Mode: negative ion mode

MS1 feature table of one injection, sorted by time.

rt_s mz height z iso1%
486 174.876 1.2e1 - -
486 114.932 8.1e0 - -
487 197.810 3.4e1 - -
488 102.950 2.9e1 - -
488 151.884 1.1e1 - -
489 170.835 3.8e1 - -
489 168.839 2.6e1 - -
489 562.093 1.8e1 - -
490 159.868 2.1e1 - -
490 100.935 1.4e1 - -
490 103.920 1.4e1 - -
491 122.894 9.1e0 - -
491 162.837 3.0e1 - -
491 195.810 2.5e1 - -
492 207.830 1.2e1 - -
492 143.868 9.1e0 - -
493 127.872 2.7e1 - -
493 174.831 1.8e1 - -
493 123.900 7.1e0 - -
494 174.876 9.1e0 - -
494 199.852 7.1e0 - -
495 145.934 1.1e1 - -
496 101.938 1.0e1 - -
496 199.805 2.0e1 - -
496 164.837 1.1e1 - -
498 160.842 3.9e1 - -
498 206.975 1.1e1 - -
498 195.813 2.8e1 - -
498 151.875 1.0e1 - -
498 123.904 9.1e0 - -
499 102.948 2.6e1 - -
499 100.930 1.3e1 - -
499 137.009 3.1e1 - -
499 127.867 2.3e1 - -
499 161.866 1.9e1 - -
500 143.864 9.4e0 - -
501 161.856 1.4e1 - -
501 125.875 3.6e1 - -
501 168.835 2.7e1 - -
501 174.827 2.1e1 - -
501 174.873 1.1e1 - -
502 208.819 7.1e0 - -
502 103.914 9.1e0 - -
503 162.988 9.1e0 - -
504 103.919 1.5e1 - -
504 145.927 1.1e1 - -
505 141.868 1.1e1 - -
506 195.808 2.9e1 - -
506 129.867 7.7e0 - -
506 173.872 9.9e0 - -
507 195.814 2.7e1 - -
508 218.872 7.1e0 - -
508 172.834 3.4e1 - -
508 162.841 3.1e1 - -
508 136.871 1.4e1 - -
508 205.845 9.1e0 - -
509 197.811 3.3e1 - -
509 164.839 1.4e1 - -
509 199.806 1.9e1 - -
510 170.835 4.3e1 - -
510 118.990 7.1e0 - -
510 122.897 7.1e0 - -
510 128.928 7.3e0 - -
511 117.927 2.1e1 - -
511 195.809 2.6e1 - -
511 183.015 1.5e1 - -
512 143.866 9.1e0 - -
512 182.860 9.1e0 - -
513 145.928 1.0e1 - -
513 118.935 9.8e0 - -
514 134.891 8.1e0 - -
515 195.814 2.7e1 - -
515 174.829 2.1e1 - -
515 146.936 1.3e1 - -
516 168.836 2.7e1 - -
517 159.874 1.2e1 - -
518 162.838 3.7e1 - -
518 115.921 2.5e1 - -
518 136.872 1.6e1 - -
518 123.899 1.0e1 - -
518 114.939 8.1e0 - -
518 197.806 3.5e1 - -
518 160.843 3.5e1 - -
518 162.842 3.0e1 - -
519 127.871 3.3e1 - -
519 162.980 1.0e1 - -
520 157.863 7.1e0 - -
521 137.008 3.5e1 - -
521 178.976 8.1e0 - -
522 102.950 2.1e1 - -
522 161.865 1.7e1 - -
523 145.933 1.2e1 - -
524 168.840 2.8e1 - -
524 117.925 1.6e1 - -
524 164.838 1.3e1 - -
525 102.947 2.6e1 - -
525 129.871 8.3e0 - -
526 173.883 1.1e1 - -
526 218.868 1.1e1 - -
526 125.873 4.2e1 - -
526 162.837 3.5e1 - -
526 172.828 3.3e1 - -
526 114.941 1.2e1 - -
526 207.837 9.9e0 - -
527 138.878 9.2e0 - -
528 168.838 2.9e1 - -
528 122.894 1.2e1 - -
528 201.802 7.1e0 - -
529 100.933 2.0e1 - -
529 159.868 1.5e1 - -
529 173.875 9.1e0 - -
529 134.871 7.6e0 - -
530 146.935 1.1e1 - -
530 172.834 4.3e1 - -
530 197.807 4.0e1 - -
531 141.868 1.4e1 - -
532 174.828 2.1e1 - -
532 146.944 1.2e1 - -
532 151.875 1.0e1 - -
532 103.918 1.6e1 - -
532 447.119 1.0e1 - -
532 182.854 8.1e0 - -
533 125.876 3.9e1 - -
533 160.842 3.8e1 - -
533 102.946 2.3e1 - -
533 134.987 1.1e1 - -
534 117.928 2.2e1 - -
534 157.861 9.1e0 - -
534 138.868 7.1e0 - -
535 125.929 7.1e0 - -
536 528.086 2.0e1 - -
536 169.902 7.1e0 - -
536 512.025 2.0e1 - -
537 520.063 3.4e1 - -
537 510.031 2.8e1 - -
538 520.055 3.4e1 - -
538 199.805 1.9e1 - -
538 136.870 1.7e1 - -
539 115.920 3.4e1 - -
540 170.833 5.4e1 - -
540 100.931 1.7e1 - -
541 101.930 7.1e0 - -
541 168.835 3.8e1 - -
541 174.829 2.5e1 - -
542 102.947 2.3e1 - -
543 101.942 8.1e0 - -
543 170.835 5.0e1 - -
543 103.918 1.2e1 - -
544 145.930 1.3e1 - -
545 162.842 3.1e1 - -
546 501.132 1.1e1 - -
546 183.012 9.0e0 - -
546 100.928 1.6e1 - -
546 521.058 1.1e1 - -
547 125.874 3.3e1 - -
547 122.893 7.1e0 - -
548 162.838 3.4e1 - -
548 173.867 1.1e1 - -
548 172.830 4.7e1 - -
548 160.843 3.0e1 - -
548 137.011 2.8e1 - -
549 170.832 5.5e1 - -
549 520.058 2.9e1 - -
549 125.871 2.9e1 - -
550 134.987 9.1e0 - -
551 117.927 2.9e1 - -
551 647.012 1.2e1 - -
551 146.936 1.1e1 - -
551 114.938 9.1e0 - -
552 520.071 1.8e1 - -
552 195.810 2.9e1 - -
552 501.117 9.3e0 - -
552 101.938 9.1e0 - -
553 368.965 1.0e1 - -
553 102.950 1.5e1 - -
554 145.925 8.0e0 - -
555 138.868 1.0e1 - -
555 143.870 7.9e0 - -
555 137.010 3.1e1 - -
555 236.103 2.6e1 - -
556 293.172 1.4e1 - -
556 164.839 1.1e1 - -
556 160.841 3.7e1 - -
557 103.919 1.5e1 - -
557 195.814 3.5e1 - -
557 183.014 1.2e1 - -
558 126.876 7.1e0 - -
558 197.806 4.1e1 - -
558 157.866 1.1e1 - -
558 521.055 1.0e1 - -
559 173.873 1.6e1 - -
559 172.832 4.7e1 - -
559 145.932 1.2e1 - -
559 118.991 9.9e0 - -
560 168.836 3.9e1 - -
560 117.930 2.1e1 - -
561 528.091 8.1e0 - -
561 190.920 7.1e0 - -
562 136.872 1.7e1 - -
562 164.829 1.0e1 - -
562 174.833 1.9e1 - -
562 159.876 1.1e1 - -
562 647.009 1.1e1 - -
563 368.977 3.6e1 - -
563 141.868 1.5e1 - -
563 168.989 1.2e1 - -
563 165.858 8.1e0 - -
563 117.927 2.3e1 - -
563 100.928 1.6e1 - -
563 129.869 1.2e1 - -
564 206.974 9.1e0 - -
564 195.813 4.3e1 - -
564 136.900 9.1e0 - -
565 138.868 1.6e1 - -
566 146.938 1.2e1 - -
566 236.105 1.8e1 - -
566 176.826 8.7e0 - -
568 118.990 7.1e0 - -
569 146.935 9.0e0 - -
570 162.839 5.1e1 - -
570 100.931 1.5e1 - -
570 201.808 1.1e1 - -
571 102.949 2.5e1 - -
572 174.829 2.7e1 - -
572 173.871 1.0e1 - -
573 160.842 5.1e1 - -
573 115.920 3.6e1 - -
573 117.929 2.0e1 - -
573 103.924 8.6e0 - -
573 368.971 4.2e1 - -
574 179.844 9.1e0 - -
575 127.871 3.2e1 - -
575 138.871 1.2e1 - -
575 129.865 9.6e0 - -
575 143.865 1.6e1 - -
575 395.241 1.4e1 - -
575 136.874 1.2e1 - -
576 174.826 1.9e1 - -
576 102.946 2.2e1 - -
577 122.890 8.1e0 - -
578 174.829 2.6e1 - -
578 172.832 5.3e1 - -
579 162.981 1.0e1 - -
579 117.930 2.3e1 - -
579 164.837 1.9e1 - -
579 100.935 1.5e1 - -
579 114.938 1.2e1 - -
579 163.848 9.5e0 - -
580 162.838 5.4e1 - -
580 103.918 1.4e1 - -
580 183.006 1.0e1 - -
581 134.888 2.4e1 - -
581 138.871 1.1e1 - -
582 134.988 1.2e1 - -
582 201.804 7.1e0 - -
583 137.011 3.3e1 - -
583 159.867 1.2e1 - -
584 161.864 1.7e1 - -
586 127.870 2.7e1 - -
586 134.989 8.1e0 - -
587 100.931 1.6e1 - -
587 136.873 1.9e1 - -
588 115.922 3.1e1 - -
588 138.868 1.2e1 - -
588 199.807 4.4e1 - -
588 134.882 2.0e1 - -
588 183.012 1.1e1 - -
588 122.894 1.1e1 - -
588 114.938 1.0e1 - -
588 123.898 9.3e0 - -
588 157.867 9.1e0 - -
589 143.870 1.4e1 - -
589 117.931 2.4e1 - -
590 129.865 7.1e0 - -
590 168.838 3.8e1 - -
591 199.804 4.3e1 - -
591 164.834 2.7e1 - -
591 195.810 5.9e1 - -
592 125.874 4.5e1 - -
593 114.935 1.0e1 - -
593 312.737 8.8e0 - -
593 138.872 1.2e1 - -
594 172.833 5.5e1 - -
594 127.869 2.7e1 - -
595 183.013 1.3e1 - -
595 405.265 1.2e1 - -
595 136.873 2.4e1 - -
595 164.839 1.9e1 - -
596 143.874 1.4e1 - -
596 101.942 8.1e0 - -
596 103.919 1.2e1 - -
597 201.800 7.1e0 - -
597 206.972 9.1e0 - -
598 161.860 1.7e1 - -
598 159.872 1.5e1 - -
598 151.877 9.1e0 - -
598 115.920 3.1e1 - -
600 137.008 4.1e1 - -
600 114.932 8.1e0 - -
601 162.840 6.0e1 - -
601 172.835 5.0e1 - -
601 127.873 2.9e1 - -
602 174.829 3.6e1 - -
602 115.919 3.2e1 - -
602 183.019 9.2e0 - -
602 162.986 9.1e0 - -
602 135.902 9.1e0 - -
603 103.918 9.2e0 - -
603 195.807 5.3e1 - -
603 136.871 2.5e1 - -
603 122.897 9.1e0 - -
604 180.861 1.5e1 - -
604 151.873 1.2e1 - -
604 174.877 7.6e0 - -
605 145.932 1.4e1 - -
605 174.834 2.4e1 - -
605 141.866 1.9e1 - -
605 163.873 1.0e1 - -
605 122.893 8.1e0 - -
606 164.833 2.1e1 - -
606 127.870 2.6e1 - -
606 112.987 8.1e0 - -
607 159.866 9.1e0 - -
607 172.832 5.3e1 - -
608 199.804 4.4e1 - -
608 485.279 1.0e1 - -
608 201.800 8.1e0 - -
609 195.813 5.9e1 - -
609 125.874 4.5e1 - -
609 141.869 1.5e1 - -
609 208.826 9.1e0 - -
609 134.869 9.0e0 - -
610 153.876 1.3e1 - -
610 140.870 1.0e1 - -
610 405.259 1.0e1 - -
611 162.840 5.6e1 - -
611 168.838 4.7e1 - -
611 117.929 2.1e1 - -
611 138.875 1.1e1 - -
611 170.834 7.0e1 - -
611 199.809 3.9e1 - -
611 137.011 2.8e1 - -
611 122.889 1.3e1 - -
611 201.806 1.2e1 - -
611 179.848 1.2e1 - -
611 178.864 8.1e0 - -
612 134.891 2.0e1 - -
612 183.015 1.2e1 - -
612 143.866 1.1e1 - -
613 129.866 7.7e0 - -
613 158.844 7.1e0 - -
613 405.268 1.1e1 - -
614 136.877 2.3e1 - -
615 103.919 9.1e0 - -
615 100.921 1.2e1 - -
615 182.859 1.1e1 - -
616 100.934 2.0e1 - -
616 161.863 2.0e1 - -
617 103.917 9.1e0 - -
617 172.830 5.5e1 - -
617 134.883 3.2e1 - -
617 127.873 2.9e1 - -
617 136.873 2.0e1 - -
618 205.845 7.1e0 - -
618 174.826 2.9e1 - -
619 199.807 5.4e1 - -
620 174.875 1.0e1 - -
620 183.016 1.0e1 - -
620 174.832 2.9e1 - -
621 141.873 2.0e1 - -
621 265.156 1.3e1 - -
621 206.973 8.1e0 - -
621 157.860 7.1e0 - -
622 114.936 1.0e1 - -
623 127.867 2.3e1 - -
623 100.932 1.4e1 - -
623 318.726 8.1e0 - -
623 207.835 8.1e0 - -
624 159.864 1.1e1 - -
624 161.847 8.1e0 - -
624 265.151 9.9e0 - -
625 249.148 1.9e1 - -
625 101.941 7.1e0 - -
625 137.011 3.7e1 - -
626 170.835 6.3e1 - -
627 195.813 6.7e1 - -
627 201.798 9.1e0 - -
627 129.871 1.3e1 - -
628 170.831 6.2e1 - -
628 125.873 3.5e1 - -
628 134.891 2.9e1 - -
628 176.832 1.3e1 - -
628 199.804 4.0e1 - -
628 179.839 1.3e1 - -
629 103.920 1.5e1 - -
629 161.858 1.3e1 - -
630 151.881 8.1e0 - -
631 177.850 1.4e1 - -
631 339.198 1.4e1 - -
631 100.937 1.2e1 - -
